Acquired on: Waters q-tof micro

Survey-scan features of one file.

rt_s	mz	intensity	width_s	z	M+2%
97	244.191	1.7e3	3	-	-
97	209.174	1.5e3	3	-	-
97	220.167	1.4e3	3	-	-
97	408.309	1.2e4	3	1	7
98	266.150	3.7e3	3	-	-
98	362.303	3.5e3	3	-	-
98	222.182	2.8e3	3	1	-
98	176.150	1.6e3	2	-	-
98	194.161	1.4e3	3	-	-
98	282.279	8.1e3	3	1	-
98	198.186	2.1e3	2	-	-
98	426.283	1.7e3	3	1	-
98	482.322	3.0e3	3	1	-
98	369.384	7.7e3	3	1	4
101	538.384	1.9e3	3	1	-
103	175.148	9.3e3	3	1	-
103	431.384	7.8e3	3	1	4
103	508.375	7.7e3	3	1	9
103	163.148	5.7e3	3	1	-
103	266.151	2.5e3	5	1	-
103	425.286	2.2e3	4	-	-
103	133.101	1.8e3	3	-	-
103	250.178	1.0e4	3	1	2
103	237.149	7.6e3	4	1	-
103	221.175	7.6e3	4	1	-
103	266.171	5.6e3	3	1	-
103	226.179	2.3e3	2	-	-
103	227.164	2.1e3	3	-	-
104	408.309	8.0e3	3	1	-
104	181.159	6.2e3	3	-	-
104	193.159	6.1e3	3	1	-
104	430.368	1.9e3	2	-	-
104	244.191	3.2e3	3	1	-
104	211.169	2.9e3	3	-	-
104	173.132	2.5e3	3	-	-
104	109.101	1.9e3	3	1	-
104	220.167	1.8e3	4	-	-
104	95.086	1.8e3	2	-	-
104	362.302	3.4e3	4	-	-
104	198.186	2.4e3	3	1	-
104	210.185	1.4e3	3	-	-
108	510.392	3.6e3	3	1	12
109	104.107	1.9e3	3	1	-
111	384.384	3.6e3	2	1	-
111	466.327	1.5e3	3	1	-
114	591.449	2.8e3	4	1	-
114	338.341	2.6e3	9	-	-
117	456.404	3.7e3	3	1	-
120	328.325	1.5e3	2	1	-
123	971.562	2.2e3	3	-	-
126	284.293	1.6e3	2	-	-
127	310.311	7.8e3	3	1	-
132	319.296	1.5e3	3	-	-
132	336.324	2.1e3	3	-	-
133	279.159	8.1e3	3	1	4
133	436.342	1.0e4	3	1	7
133	71.086	1.5e3	2	-	-
133	280.162	1.6e3	2	-	-
134	367.336	1.7e3	3	1	-
134	659.266	2.5e3	3	-	-
134	666.369	2.4e3	3	1	-
134	621.311	4.5e3	3	-	-
135	679.365	1.9e3	3	-	-
136	536.408	3.1e3	3	1	-
137	371.317	1.2e4	3	1	-
137	129.055	8.9e3	3	-	-
137	259.190	4.2e3	3	1	-
137	416.373	4.2e3	2	-	-
137	409.272	1.0e4	3	1	9
137	147.066	2.8e3	3	-	-
137	111.044	4.6e3	3	1	-
137	101.060	2.4e3	3	-	-
137	241.181	1.4e3	2	-	-
138	410.275	2.0e3	3	-	-
138	1027.593	2.4e3	3	-	-
140	394.301	1.5e3	1	-	-
140	622.449	1.9e3	2	-	-
141	622.441	2.1e3	2	-	-
141	746.535	2.8e3	7	1	-
142	648.460	1.4e3	3	-	-
143	298.312	2.2e3	3	1	-
144	722.536	4.6e3	3	1	-
145	494.359	2.9e3	3	1	-
148	934.641	4.2e3	4	1	24
148	939.598	1.7e3	3	1	33
148	748.549	6.1e3	3	1	10
149	798.564	3.4e3	4	1	-
150	368.425	6.6e3	3	1	-
150	369.426	1.9e3	3	-	-
151	746.534	1.4e3	4	-	-
151	734.550	2.2e3	1	-	-
152	484.436	3.5e3	2	1	-
152	734.534	2.9e3	2	-	-
152	298.308	1.4e3	2	-	-
152	749.558	1.9e3	3	-	-
153	748.547	4.9e3	6	-	-
155	775.567	1.8e3	3	1	-
156	774.563	3.3e3	5	-	-
157	823.485	2.8e3	3	1	-
158	822.482	4.4e3	3	-	-
160	748.551	4.3e3	3	1	9
161	736.554	3.0e3	1	-	-
162	718.545	1.8e3	3	-	-
162	736.548	2.5e3	1	1	-
162	303.305	6.9e3	3	-	-
163	268.263	1.7e3	2	1	-
163	212.201	1.5e3	3	-	-
163	240.229	1.7e3	2	1	-
163	282.280	1.5e3	3	-	-
163	734.533	1.5e3	3	1	-
163	304.307	2.1e3	2	-	-
163	226.217	1.6e3	3	-	-
163	254.248	1.8e3	3	-	-
165	722.535	1.2e4	3	1	10
165	723.536	4.5e3	3	-	-
166	762.569	2.9e3	3	1	-
167	750.560	1.8e3	3	-	-
169	749.553	2.7e3	3	-	-
170	776.580	2.0e3	12	-	-
171	762.575	1.5e3	3	-	-
171	750.564	6.0e3	3	1	12
172	647.505	2.0e3	3	1	-
172	647.513	2.5e3	1	1	-
174	748.550	6.3e3	8	1	-
174	798.582	1.4e3	2	1	-
175	651.479	4.7e3	3	-	-
176	775.564	1.6e3	3	-	-
176	673.530	4.1e3	3	1	13
176	684.498	3.0e3	3	1	-
178	676.492	7.3e3	4	1	15
178	622.480	1.6e3	3	1	-
178	746.533	1.9e3	4	-	-
178	748.563	1.6e3	1	-	-
179	852.553	3.1e3	3	1	26
179	788.521	1.4e3	3	-	-
180	752.518	1.8e3	2	1	-
180	752.563	4.9e3	3	-	-
180	566.454	2.4e3	3	1	-
180	772.544	3.4e3	3	1	-
180	677.511	1.5e3	1	-	-
182	726.508	2.2e3	6	-	-
183	702.509	5.2e3	6	1	20
183	752.530	1.6e3	2	-	-
183	815.548	1.6e3	2	-	-
183	798.564	4.3e3	3	-	-
184	736.551	1.8e3	4	-	-
184	814.527	1.6e3	2	-	-
184	799.569	2.2e3	3	-	-
185	775.567	2.8e3	3	-	-
185	774.564	5.2e3	5	-	-
186	800.581	1.5e3	7	-	-
187	753.527	1.9e3	3	-	-
187	778.543	1.7e3	1	-	-
187	736.523	1.7e3	3	-	-
187	772.545	1.4e3	3	1	-
187	722.534	2.4e3	3	-	-
188	703.502	1.8e3	5	-	-
188	339.288	1.7e3	3	1	-
189	778.558	1.5e3	3	-	-
190	752.522	6.4e3	3	1	-
190	753.521	2.5e3	4	-	-
190	728.515	2.8e3	2	-	-
190	734.540	1.9e3	2	1	-
190	703.511	1.5e3	1	-	-
191	828.553	6.7e3	3	-	-
191	748.562	1.6e3	1	-	-
191	829.557	4.0e3	3	-	-
192	748.544	1.9e3	3	1	-
192	661.527	4.0e3	3	1	-
192	855.571	1.9e3	2	1	-
192	661.522	3.3e3	2	-	-
193	802.528	1.8e3	2	-	-
193	802.578	1.7e3	2	-	-
193	724.548	3.5e3	2	1	-
193	802.537	2.7e3	3	1	24
193	880.593	1.7e3	2	-	-
194	664.489	2.2e3	3	1	-
194	814.556	1.7e3	3	1	-
194	470.374	1.7e3	3	-	-
194	708.551	2.0e3	2	1	14
195	429.373	1.1e4	2	-	-
195	430.378	5.8e3	3	1	-
195	623.503	2.7e3	7	-	-
195	752.522	1.6e3	4	-	-
195	730.529	1.6e3	6	-	-
195	469.365	5.6e3	2	1	-
195	703.510	1.9e3	8	1	-
195	485.339	1.8e3	3	1	-
196	804.549	2.6e3	1	-	-
196	729.525	6.1e3	4	-	-
196	687.544	3.3e3	3	1	-
197	658.479	2.6e3	2	1	-
197	854.576	2.5e3	3	-	-
197	746.531	2.1e3	1	1	39
197	818.588	3.7e3	3	1	-
197	732.556	1.5e3	3	-	-
198	700.490	5.1e3	4	1	-
198	801.651	1.4e3	2	-	-
199	800.586	2.2e3	3	-	-
199	712.529	5.8e3	3	1	-
